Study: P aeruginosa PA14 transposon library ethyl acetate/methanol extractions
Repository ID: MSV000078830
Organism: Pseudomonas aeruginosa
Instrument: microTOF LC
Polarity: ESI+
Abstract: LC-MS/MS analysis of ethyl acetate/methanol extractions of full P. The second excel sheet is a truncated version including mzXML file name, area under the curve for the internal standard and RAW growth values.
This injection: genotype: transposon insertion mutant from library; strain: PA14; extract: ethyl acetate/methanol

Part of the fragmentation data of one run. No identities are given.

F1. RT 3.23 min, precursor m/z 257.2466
130.071 , 134
144.043 , 183
147.069 , 158
152.077 , 177
158.057 , 171
159.067 , 901
170.061 , 152
171.068 , 201
172.095 , 213
175.061 , 999
183.089 , 201
184.079 , 122
186.056 , 183
188.073 , 292
189.076 , 207
196.117 , 165
198.091 , 244
200.100 , 146
217.147 , 183
242.156 , 810
252.951 , 146
254.947 , 183

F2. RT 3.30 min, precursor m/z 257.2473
89.057 , 207
130.064 , 178
146.071 , 212
147.065 , 224
152.959 , 138
158.054 , 161
159.071 , 884
160.072 , 166
162.055 , 413
172.082 , 344
173.083 , 184
174.078 , 276
175.059 , 999
184.079 , 172
186.091 , 253
188.069 , 362
198.126 , 126
199.101 , 144
200.116 , 201
202.089 , 166
206.105 , 115
252.956 , 98

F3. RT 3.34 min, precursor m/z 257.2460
103.053 , 183
104.045 , 200
106.031 , 228
129.070 , 189
146.054 , 344
147.068 , 266
148.072 , 183
159.067 , 999
162.051 , 366
170.968 , 178
172.070 , 300
173.079 , 161
175.062 , 921
176.065 , 150
186.086 , 555
188.071 , 544
198.088 , 266
199.083 , 166
212.124 , 189
235.938 , 211
242.161 , 144
248.968 , 200

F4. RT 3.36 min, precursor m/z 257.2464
93.071 , 126
146.062 , 169
159.067 , 921
160.068 , 180
162.056 , 457
172.073 , 253
174.028 , 235
175.061 , 999
176.065 , 259
184.079 , 144
185.079 , 259
186.060 , 566
188.068 , 536
189.067 , 289
195.930 , 138
198.091 , 217
200.100 , 132
202.080 , 150
228.141 , 150
234.933 , 199
252.938 , 150
254.947 , 223

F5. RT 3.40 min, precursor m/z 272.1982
102.091 , 88
144.051 , 82
145.078 , 64
159.070 , 247
160.074 , 276
168.089 , 90
172.080 , 157
182.095 , 82
184.077 , 330
185.088 , 64
186.087 , 72
188.074 , 62
199.101 , 75
202.116 , 54
207.057 , 90
208.942 , 129
213.071 , 82
213.910 , 88
229.172 , 59
250.106 , 95
270.180 , 201
272.202 , 999

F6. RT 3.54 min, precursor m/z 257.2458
118.070 , 56
131.025 , 52
144.043 , 53
146.060 , 288
147.066 , 105
156.081 , 60
158.056 , 70
159.067 , 500
162.055 , 118
168.085 , 49
172.078 , 249
173.076 , 79
174.053 , 109
175.062 , 999
176.073 , 60
183.062 , 73
184.077 , 123
186.085 , 155
188.077 , 185
193.087 , 53
198.089 , 194
200.097 , 76

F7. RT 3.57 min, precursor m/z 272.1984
130.064 , 54
145.055 , 59
159.063 , 331
160.072 , 153
162.053 , 61
172.077 , 189
173.016 , 54
173.083 , 107
176.073 , 51
184.073 , 262
185.082 , 522
186.071 , 84
198.098 , 74
270.187 , 525
272.199 , 999

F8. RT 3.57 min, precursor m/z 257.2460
130.071 , 177
146.058 , 116
147.068 , 308
158.061 , 134
159.065 , 796
161.041 , 119
162.055 , 358
168.072 , 112
172.074 , 456
173.075 , 109
175.065 , 999
183.070 , 123
184.076 , 268
186.082 , 507
187.048 , 123
188.071 , 528
189.093 , 119
198.090 , 565
200.100 , 203
202.089 , 138
253.951 , 127
255.191 , 119

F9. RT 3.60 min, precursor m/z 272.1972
104.051 , 67
118.065 , 72
119.090 , 64
130.071 , 50
146.057 , 79
147.065 , 110
159.067 , 966
160.064 , 64
162.053 , 62
168.080 , 176
172.074 , 255
175.060 , 134
184.076 , 467
185.077 , 372
186.078 , 86
198.090 , 207
200.064 , 67
243.189 , 67
244.134 , 52
259.948 , 52
270.186 , 615
272.199 , 999

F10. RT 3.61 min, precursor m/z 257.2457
116.049 , 73
146.060 , 144
147.070 , 206
158.062 , 178
159.068 , 730
162.057 , 255
172.080 , 282
174.052 , 149
175.062 , 999
176.065 , 209
182.087 , 135
184.076 , 202
185.083 , 69
186.088 , 295
187.061 , 91
188.064 , 184
197.091 , 78
198.090 , 271
199.095 , 191
200.069 , 69
213.115 , 75
242.152 , 84

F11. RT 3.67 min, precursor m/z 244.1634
118.063 , 90
133.084 , 45
137.054 , 71
146.059 , 166
147.065 , 79
153.007 , 59
158.062 , 38
159.067 , 999
160.068 , 79
161.081 , 43
161.964 , 47
162.047 , 121
168.081 , 50
172.075 , 221
173.078 , 97
174.056 , 190
175.063 , 235
176.061 , 64
184.072 , 266
185.081 , 99
188.070 , 54
198.095 , 48

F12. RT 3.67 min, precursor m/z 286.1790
144.047 , 204
146.055 , 280
159.068 , 675
160.069 , 244
162.054 , 266
168.081 , 151
169.082 , 160
172.074 , 528
173.084 , 240
174.083 , 244
175.059 , 519
184.074 , 515
185.084 , 275
186.090 , 244
187.057 , 186
197.083 , 200
198.090 , 506
199.092 , 235
212.099 , 164
226.134 , 213
270.194 , 502
286.181 , 999

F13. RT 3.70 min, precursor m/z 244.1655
120.038 , 45
130.064 , 73
146.056 , 104
147.065 , 28
158.056 , 74
159.066 , 796
160.068 , 90
168.097 , 33
172.077 , 277
174.055 , 33
175.054 , 33
181.992 , 40
184.075 , 122
185.075 , 116
186.081 , 77
188.070 , 38
198.104 , 33
199.074 , 38
202.089 , 34
214.078 , 45
242.155 , 47
244.167 , 999

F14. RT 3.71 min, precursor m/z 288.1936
130.071 , 61
147.062 , 65
158.059 , 104
159.067 , 640
160.074 , 154
172.074 , 179
175.061 , 206
176.091 , 59
184.077 , 210
186.083 , 167
187.092 , 56
188.070 , 185
194.905 , 68
196.073 , 109
198.085 , 197
212.105 , 151
243.189 , 56
270.185 , 319
271.187 , 79
272.162 , 72
286.181 , 456
288.194 , 999

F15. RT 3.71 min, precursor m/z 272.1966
130.064 , 36
147.073 , 40
154.057 , 62
158.054 , 72
159.068 , 352
162.053 , 62
168.080 , 69
170.080 , 58
172.076 , 352
175.060 , 121
182.095 , 38
183.068 , 51
184.074 , 386
185.082 , 399
186.090 , 216
188.070 , 47
189.076 , 38
198.091 , 72
199.073 , 42
201.103 , 47
270.185 , 761
272.199 , 999

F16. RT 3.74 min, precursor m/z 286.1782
118.069 , 111
158.058 , 180
159.066 , 986
160.080 , 187
162.053 , 487
172.075 , 307
173.075 , 98
174.052 , 177
176.067 , 209
183.062 , 164
184.073 , 721
185.085 , 174
186.059 , 515
188.069 , 164
197.087 , 139
198.091 , 326
200.080 , 126
210.095 , 98
212.097 , 243
240.140 , 117
270.185 , 395
286.180 , 999

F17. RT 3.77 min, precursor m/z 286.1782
117.054 , 78
129.078 , 83
132.078 , 81
146.053 , 250
159.066 , 627
166.062 , 91
168.081 , 125
172.076 , 296
175.064 , 245
176.067 , 78
183.067 , 211
184.075 , 583
185.083 , 149
186.059 , 152
188.070 , 122
198.089 , 389
199.096 , 196
200.072 , 257
214.119 , 91
270.183 , 429
284.187 , 103
286.181 , 999

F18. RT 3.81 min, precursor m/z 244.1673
131.065 , 40
156.081 , 24
158.064 , 30
159.067 , 500
160.070 , 191
170.053 , 36
172.075 , 251
173.078 , 55
175.077 , 33
176.065 , 35
178.986 , 27
184.073 , 195
185.082 , 97
186.063 , 27
188.070 , 57
191.080 , 32
197.011 , 31
197.082 , 28
198.087 , 47
199.096 , 30
242.153 , 80
244.169 , 999

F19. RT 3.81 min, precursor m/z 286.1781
158.060 , 135
159.068 , 522
160.072 , 102
162.059 , 64
168.081 , 71
170.070 , 61
172.075 , 109
174.058 , 74
175.060 , 135
176.077 , 71
183.068 , 63
184.076 , 173
185.086 , 143
186.057 , 122
188.073 , 96
198.090 , 381
199.083 , 61
202.087 , 102
240.143 , 100
270.186 , 509
271.190 , 77
286.181 , 999

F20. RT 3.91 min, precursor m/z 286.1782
130.064 , 97
146.063 , 170
156.079 , 144
158.062 , 175
159.065 , 868
160.075 , 128
162.056 , 261
170.081 , 91
172.079 , 270
174.053 , 160
175.065 , 275
176.068 , 106
183.066 , 228
184.073 , 613
185.084 , 224
188.066 , 215
197.074 , 108
198.091 , 718
199.097 , 146
202.087 , 166
212.106 , 211
286.180 , 999

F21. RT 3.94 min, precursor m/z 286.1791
146.061 , 152
158.061 , 104
159.070 , 457
162.054 , 348
167.074 , 92
171.069 , 152
172.079 , 192
175.061 , 170
183.069 , 140
184.075 , 559
185.079 , 191
186.057 , 350
188.071 , 100
189.070 , 119
197.086 , 127
198.089 , 444
199.097 , 210
212.107 , 150
240.141 , 156
270.192 , 112
284.200 , 107
286.182 , 999

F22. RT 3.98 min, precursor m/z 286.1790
144.044 , 66
156.081 , 129
158.061 , 114
159.068 , 588
160.075 , 157
162.053 , 125
172.076 , 203
174.053 , 125
175.064 , 185
177.073 , 78
183.075 , 68
184.076 , 322
185.081 , 164
186.083 , 145
188.071 , 178
198.092 , 370
199.091 , 122
200.074 , 76
202.087 , 93
214.115 , 95
240.139 , 109
286.180 , 999

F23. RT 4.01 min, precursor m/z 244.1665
115.055 , 83
120.045 , 60
130.071 , 70
132.049 , 85
147.065 , 80
158.062 , 132
159.068 , 771
160.071 , 155
172.075 , 191
173.083 , 78
175.058 , 160
184.074 , 67
186.055 , 417
187.058 , 78
197.933 , 60
198.086 , 60
200.064 , 49
203.060 , 65
242.156 , 70
244.169 , 999

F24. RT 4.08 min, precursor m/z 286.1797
130.063 , 97
156.078 , 70
158.061 , 155
159.068 , 890
160.075 , 87
162.057 , 229
172.075 , 246
175.062 , 433
176.072 , 94
183.068 , 202
184.075 , 437
185.080 , 81
186.079 , 77
188.071 , 118
198.091 , 510
199.100 , 76
202.086 , 65
226.130 , 55
240.134 , 50
270.184 , 55
284.195 , 53
286.180 , 999

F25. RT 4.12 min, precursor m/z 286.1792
130.067 , 57
146.061 , 72
158.060 , 161
159.068 , 673
160.077 , 69
162.053 , 168
172.075 , 234
174.052 , 79
175.061 , 188
176.071 , 123
183.068 , 98
184.077 , 381
185.082 , 101
186.083 , 231
188.068 , 104
198.091 , 358
199.094 , 167
212.105 , 90
226.124 , 77
240.137 , 106
284.207 , 72
286.182 , 999

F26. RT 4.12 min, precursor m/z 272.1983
130.063 , 18
146.058 , 15
158.072 , 9
159.068 , 395
160.074 , 45
162.053 , 20
168.084 , 25
170.058 , 11
172.075 , 202
173.082 , 40
175.062 , 62
184.076 , 344
185.082 , 254
186.088 , 70
187.086 , 8
188.069 , 12
198.094 , 34
199.089 , 15
200.106 , 14
201.112 , 11
270.186 , 375
272.201 , 999

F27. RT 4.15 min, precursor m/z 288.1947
146.060 , 52
147.066 , 44
158.059 , 60
159.067 , 381
160.073 , 84
162.054 , 105
172.076 , 94
175.061 , 130
176.068 , 38
183.065 , 52
184.074 , 164
185.085 , 42
186.077 , 25
188.067 , 43
189.078 , 32
198.090 , 187
199.095 , 52
212.106 , 42
226.122 , 38
270.184 , 50
286.179 , 356
288.196 , 999

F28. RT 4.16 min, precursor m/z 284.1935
146.066 , 176
158.058 , 264
159.066 , 380
160.076 , 147
162.054 , 408
172.072 , 686
173.081 , 234
174.055 , 230
175.061 , 610
176.069 , 145
183.066 , 323
184.075 , 929
185.082 , 332
186.060 , 553
188.071 , 251
198.091 , 999
199.096 , 227
202.085 , 202
212.106 , 336
226.119 , 200
240.135 , 353
268.171 , 200

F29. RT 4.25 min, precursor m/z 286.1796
146.058 , 62
156.079 , 47
158.060 , 114
159.067 , 680
160.071 , 105
162.055 , 213
171.067 , 51
172.076 , 277
175.063 , 323
176.069 , 85
183.068 , 226
184.075 , 381
185.080 , 131
186.081 , 93
188.070 , 70
198.089 , 564
199.095 , 131
200.078 , 45
212.105 , 110
226.122 , 64
240.134 , 60
286.180 , 999

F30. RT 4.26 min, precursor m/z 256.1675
104.045 , 54
146.060 , 249
147.064 , 97
156.081 , 50
158.062 , 52
159.068 , 694
160.068 , 167
172.077 , 343
173.078 , 102
175.063 , 402
184.076 , 522
185.080 , 257
186.056 , 999
187.074 , 56
188.072 , 213
189.076 , 122
200.068 , 63
201.073 , 56
202.091 , 100
214.087 , 52
216.922 , 48
256.169 , 617

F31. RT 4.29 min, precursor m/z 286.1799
146.059 , 79
156.084 , 53
158.059 , 142
159.068 , 547
160.075 , 47
162.055 , 212
170.064 , 42
172.075 , 205
174.055 , 74
175.061 , 296
183.066 , 149
184.076 , 425
185.083 , 147
188.068 , 107
198.090 , 458
199.097 , 97
200.093 , 42
202.085 , 64
212.105 , 80
226.120 , 44
240.138 , 76
286.181 , 999

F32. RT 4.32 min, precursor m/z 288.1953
146.059 , 31
147.066 , 34
158.061 , 46
159.068 , 400
160.072 , 58
162.054 , 109
172.076 , 75
174.056 , 24
175.062 , 141
176.068 , 43
183.068 , 57
184.076 , 133
185.081 , 50
186.086 , 112
188.069 , 51
198.092 , 155
199.093 , 51
212.107 , 54
226.121 , 26
270.186 , 27
286.181 , 301
288.196 , 999

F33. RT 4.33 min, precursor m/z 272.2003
130.068 , 7
146.061 , 19
158.060 , 17
159.068 , 385
160.072 , 51
162.056 , 13
168.082 , 45
172.075 , 167
173.081 , 41
175.063 , 46
183.067 , 9
184.076 , 299
185.082 , 187
186.088 , 83
187.095 , 8
188.074 , 9
198.090 , 25
199.095 , 8
200.102 , 11
214.124 , 9
270.186 , 455
272.202 , 999

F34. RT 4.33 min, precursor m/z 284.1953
146.058 , 214
156.079 , 141
158.060 , 366
159.067 , 652
160.073 , 110
162.054 , 334
170.096 , 106
172.077 , 331
175.063 , 196
183.069 , 290
184.074 , 755
185.082 , 159
186.061 , 323
188.072 , 103
198.090 , 999
199.097 , 139
200.071 , 106
202.084 , 161
212.105 , 187
226.124 , 141
240.137 , 300
268.165 , 98

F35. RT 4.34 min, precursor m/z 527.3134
135.106 , 90
169.049 , 106
177.192 , 56
184.071 , 78
211.131 , 154
230.248 , 126
258.148 , 201
260.171 , 56
261.163 , 73
270.184 , 999
271.186 , 151
272.204 , 470
273.200 , 123
286.179 , 120
308.151 , 70
311.314 , 62
312.158 , 78
357.190 , 87
376.960 , 64
381.266 , 243
477.202 , 87
527.313 , 98

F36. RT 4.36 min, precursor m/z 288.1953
144.044 , 20
146.059 , 35
158.060 , 67
159.068 , 339
160.071 , 61
162.054 , 113
172.076 , 102
174.057 , 20
175.062 , 173
176.068 , 28
183.068 , 36
184.076 , 110
185.083 , 29
186.083 , 80
188.070 , 38
198.091 , 90
199.095 , 27
212.107 , 29
240.137 , 20
270.185 , 20
286.180 , 295
288.196 , 999

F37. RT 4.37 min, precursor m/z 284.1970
146.057 , 155
156.081 , 164
158.060 , 349
159.067 , 876
160.077 , 170
162.054 , 540
172.076 , 410
173.082 , 112
174.057 , 149
175.061 , 308
176.070 , 114
183.066 , 311
184.075 , 889
185.081 , 218
186.060 , 258
188.067 , 174
198.091 , 999
199.094 , 121
202.086 , 112
212.110 , 271
240.138 , 119
284.201 , 450

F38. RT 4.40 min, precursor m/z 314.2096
128.051 , 83
146.058 , 91
150.056 , 113
158.060 , 240
159.068 , 320
162.055 , 251
172.073 , 455
175.057 , 135
184.075 , 260
185.077 , 166
186.089 , 179
188.069 , 168
196.071 , 232
198.083 , 105
200.100 , 88
212.105 , 163
213.107 , 97
216.098 , 226
286.178 , 127
298.222 , 207
312.196 , 108
314.208 , 999

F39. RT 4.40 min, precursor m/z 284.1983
146.059 , 151
156.080 , 101
158.060 , 325
159.067 , 856
160.075 , 135
162.054 , 355
172.074 , 553
174.057 , 279
175.061 , 259
176.070 , 101
183.068 , 294
184.075 , 567
185.083 , 307
186.056 , 612
188.072 , 259
198.090 , 999
199.097 , 136
202.085 , 110
212.104 , 155
226.123 , 114
240.135 , 295
284.198 , 537

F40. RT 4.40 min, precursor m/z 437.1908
144.028 , 51
272.196 , 36
289.011 , 61
296.196 , 37
303.125 , 46
307.022 , 41
329.083 , 32
357.142 , 42
371.141 , 58
390.066 , 44
437.192 , 999

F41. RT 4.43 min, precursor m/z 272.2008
120.046 , 7
130.066 , 14
145.053 , 9
146.060 , 9
158.060 , 20
159.069 , 392
160.072 , 70
168.080 , 47
169.082 , 7
172.076 , 229
173.081 , 52
174.083 , 7
175.063 , 28
184.076 , 312
185.082 , 163
186.089 , 81
187.095 , 10
188.071 , 12
198.090 , 32
199.095 , 20
270.187 , 428
272.202 , 999

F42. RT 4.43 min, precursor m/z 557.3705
90.974 , 18
117.061 , 20
158.062 , 18
171.060 , 20
174.058 , 48
186.093 , 30
188.980 , 22
198.086 , 20
199.101 , 22
213.798 , 24
270.184 , 999
271.188 , 200
272.200 , 585
273.207 , 127
286.180 , 893
287.181 , 180
288.194 , 310
289.201 , 51
292.162 , 18
376.329 , 20
411.270 , 22
412.007 , 22

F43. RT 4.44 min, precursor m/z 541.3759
163.061 , 19
174.083 , 23
184.072 , 16
188.210 , 31
196.073 , 20
211.854 , 19
212.086 , 20
225.109 , 22
256.129 , 23
270.186 , 999
271.190 , 252
272.200 , 761
273.199 , 90
273.997 , 20
276.037 , 23
284.187 , 22
286.175 , 52
288.193 , 25
289.195 , 21
300.158 , 19
441.150 , 23
448.908 , 29

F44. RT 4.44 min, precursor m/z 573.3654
144.051 , 13
159.062 , 13
162.049 , 10
172.079 , 11
175.060 , 12
185.083 , 11
188.070 , 11
198.091 , 14
212.105 , 13
268.162 , 11
271.198 , 16
272.201 , 12
284.203 , 12
286.181 , 999
287.187 , 171
288.194 , 395
288.338 , 11
289.195 , 82
296.756 , 12
314.205 , 11
317.110 , 13
526.361 , 14

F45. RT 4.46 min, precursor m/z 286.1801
130.065 , 46
146.060 , 57
156.079 , 54
158.060 , 112
159.068 , 380
160.073 , 69
162.055 , 155
172.075 , 128
174.054 , 54
175.061 , 183
176.069 , 44
183.068 , 144
184.076 , 379
185.081 , 111
186.071 , 34
188.070 , 84
198.091 , 405
199.096 , 106
212.107 , 95
226.123 , 55
240.138 , 63
286.181 , 999

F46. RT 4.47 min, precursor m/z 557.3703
132.078 , 26
146.055 , 29
159.073 , 23
174.049 , 29
198.091 , 64
270.184 , 783
271.190 , 176
272.201 , 693
273.202 , 133
286.181 , 999
287.186 , 122
288.197 , 218
289.194 , 127
290.193 , 44
313.026 , 35
320.182 , 26
360.172 , 29
383.261 , 30
402.284 , 25
491.100 , 29
492.966 , 29
525.192 , 37

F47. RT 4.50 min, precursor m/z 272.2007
145.048 , 10
146.059 , 8
147.067 , 13
158.061 , 8
159.068 , 333
160.072 , 46
161.076 , 7
168.080 , 32
169.085 , 5
170.063 , 5
172.075 , 165
173.080 , 42
175.062 , 46
184.075 , 283
185.081 , 180
186.087 , 64
187.095 , 9
188.072 , 18
198.090 , 28
199.095 , 5
270.186 , 418
272.201 , 999

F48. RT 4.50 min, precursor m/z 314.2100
132.041 , 55
146.059 , 57
158.058 , 131
159.067 , 684
160.074 , 146
162.055 , 77
170.053 , 66
172.075 , 258
174.056 , 91
175.066 , 174
176.068 , 100
184.075 , 233
185.079 , 77
188.073 , 120
196.075 , 125
198.087 , 59
201.106 , 55
216.098 , 63
268.258 , 86
282.181 , 57
297.212 , 55
314.210 , 999

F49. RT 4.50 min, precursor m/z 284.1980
120.045 , 68
146.061 , 351
156.079 , 86
158.060 , 121
159.067 , 600
160.071 , 102
162.053 , 129
168.086 , 85
172.075 , 310
174.055 , 141
175.062 , 681
176.066 , 149
183.069 , 259
184.076 , 314
185.084 , 239
186.056 , 999
188.068 , 280
198.090 , 613
199.092 , 84
202.086 , 87
212.105 , 139
284.201 , 720

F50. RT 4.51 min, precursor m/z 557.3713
84.088 , 28
160.071 , 33
184.079 , 27
186.090 , 68
187.085 , 29
199.110 , 34
270.183 , 999
271.190 , 160
272.201 , 778
272.332 , 57
273.202 , 169
284.200 , 134
285.211 , 78
286.178 , 174
287.183 , 61
288.195 , 628
289.204 , 58
290.193 , 41
292.194 , 41
298.212 , 33
371.153 , 28
497.164 , 39

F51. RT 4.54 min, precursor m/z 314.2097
146.060 , 89
158.061 , 143
159.067 , 577
160.066 , 81
162.056 , 115
172.075 , 354
173.083 , 67
174.053 , 87
175.062 , 222
176.074 , 138
183.068 , 101
184.076 , 259
185.081 , 122
188.072 , 127
198.093 , 66
200.100 , 66
202.087 , 156
212.108 , 66
224.106 , 138
227.083 , 61
296.195 , 155
314.211 , 999

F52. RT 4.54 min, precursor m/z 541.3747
184.078 , 12
185.081 , 27
270.185 , 999
271.188 , 250
272.201 , 666
273.204 , 111

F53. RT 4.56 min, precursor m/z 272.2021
130.064 , 8
158.060 , 9
159.069 , 250
160.072 , 43
168.080 , 14
172.077 , 198
173.082 , 36
184.076 , 111
185.082 , 64
186.088 , 38
198.090 , 7
270.186 , 165
272.203 , 999

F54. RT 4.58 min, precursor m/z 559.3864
159.065 , 11
162.050 , 11
168.006 , 14
231.048 , 14
270.184 , 296
271.184 , 53
272.200 , 999
273.201 , 153
275.224 , 12
285.241 , 13
287.182 , 14
288.195 , 650
289.199 , 151
290.197 , 11
320.970 , 16
549.675 , 18

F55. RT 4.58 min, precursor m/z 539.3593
185.083 , 78
212.096 , 58
232.051 , 64
245.101 , 86
255.202 , 67
259.168 , 58
266.286 , 80
270.185 , 999
271.191 , 111
272.202 , 597
274.192 , 47
287.312 , 75
288.200 , 255
289.191 , 94
294.039 , 67
304.069 , 75
359.132 , 72
360.123 , 61
364.296 , 55
400.317 , 55
482.759 , 53

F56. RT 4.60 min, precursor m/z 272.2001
130.065 , 9
146.059 , 6
147.064 , 9
159.068 , 299
160.072 , 47
168.081 , 11
172.075 , 164
173.081 , 29
174.087 , 6
175.065 , 26
184.075 , 143
185.081 , 79
186.085 , 71
187.086 , 8
188.072 , 11
198.091 , 9
202.089 , 7
214.124 , 7
270.184 , 273
272.201 , 999

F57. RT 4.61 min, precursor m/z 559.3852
153.132 , 57
159.073 , 37
162.049 , 46
177.106 , 48
185.083 , 58
227.026 , 55
254.032 , 57
270.186 , 520
271.192 , 127
271.281 , 50
272.198 , 907
273.200 , 150
274.203 , 92
277.097 , 44
284.208 , 48
288.194 , 999
289.201 , 293
290.210 , 83
298.217 , 110
343.305 , 57
426.006 , 50
540.063 , 57

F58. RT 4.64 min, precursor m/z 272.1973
130.063 , 39
144.081 , 15
145.047 , 17
146.057 , 60
147.072 , 15
156.081 , 15
158.062 , 17
159.067 , 440
160.071 , 70
168.080 , 29
172.076 , 169
173.080 , 43
174.084 , 24
175.063 , 121
176.063 , 19
184.075 , 257
185.080 , 101
186.058 , 200
188.071 , 16
201.076 , 24
270.184 , 329
272.199 , 999

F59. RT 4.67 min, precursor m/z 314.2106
146.060 , 69
158.059 , 121
159.067 , 562
160.073 , 127
162.055 , 181
172.074 , 299
174.056 , 47
175.062 , 160
176.069 , 85
183.065 , 63
184.073 , 173
186.087 , 51
188.071 , 148
198.091 , 88
199.098 , 37
200.104 , 45
202.087 , 44
210.098 , 37
212.104 , 111
216.100 , 85
296.199 , 96
314.211 , 999

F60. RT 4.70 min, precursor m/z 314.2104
158.059 , 55
159.068 , 380
160.073 , 88
162.055 , 85
172.075 , 206
173.081 , 62
174.054 , 44
175.065 , 150
176.068 , 60
183.067 , 77
184.076 , 169
185.082 , 103
186.086 , 63
188.072 , 78
198.090 , 84
202.084 , 42
212.107 , 43
224.108 , 50
226.125 , 54
240.137 , 45
296.199 , 65
314.212 , 999

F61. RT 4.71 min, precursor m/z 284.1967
146.057 , 159
147.066 , 73
158.062 , 27
159.069 , 98
168.082 , 29
172.077 , 109
174.054 , 69
175.061 , 475
176.069 , 67
184.074 , 56
185.078 , 45
186.054 , 999
187.056 , 83
188.070 , 195
189.080 , 39
198.090 , 32
200.068 , 106
201.072 , 52
202.087 , 44
214.083 , 42
215.090 , 29
284.198 , 342

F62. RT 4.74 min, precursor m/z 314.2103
144.044 , 72
146.058 , 61
158.059 , 131
159.067 , 498
160.071 , 93
162.054 , 90
172.076 , 287
173.079 , 60
174.052 , 67
175.060 , 273
176.066 , 106
183.069 , 109
184.075 , 553
185.080 , 169
186.085 , 82
188.071 , 124
196.076 , 79
198.088 , 138
210.091 , 66
212.106 , 106
224.108 , 61
314.211 , 999

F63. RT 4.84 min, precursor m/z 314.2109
146.060 , 96
158.060 , 104
159.068 , 328
160.073 , 119
162.054 , 78
172.075 , 207
173.081 , 39
174.056 , 50
175.062 , 263
176.068 , 59
183.065 , 38
184.076 , 144
185.083 , 47
188.069 , 79
198.092 , 121
199.097 , 37
202.089 , 39
210.089 , 30
212.109 , 53
296.198 , 64
312.225 , 101
314.212 , 999
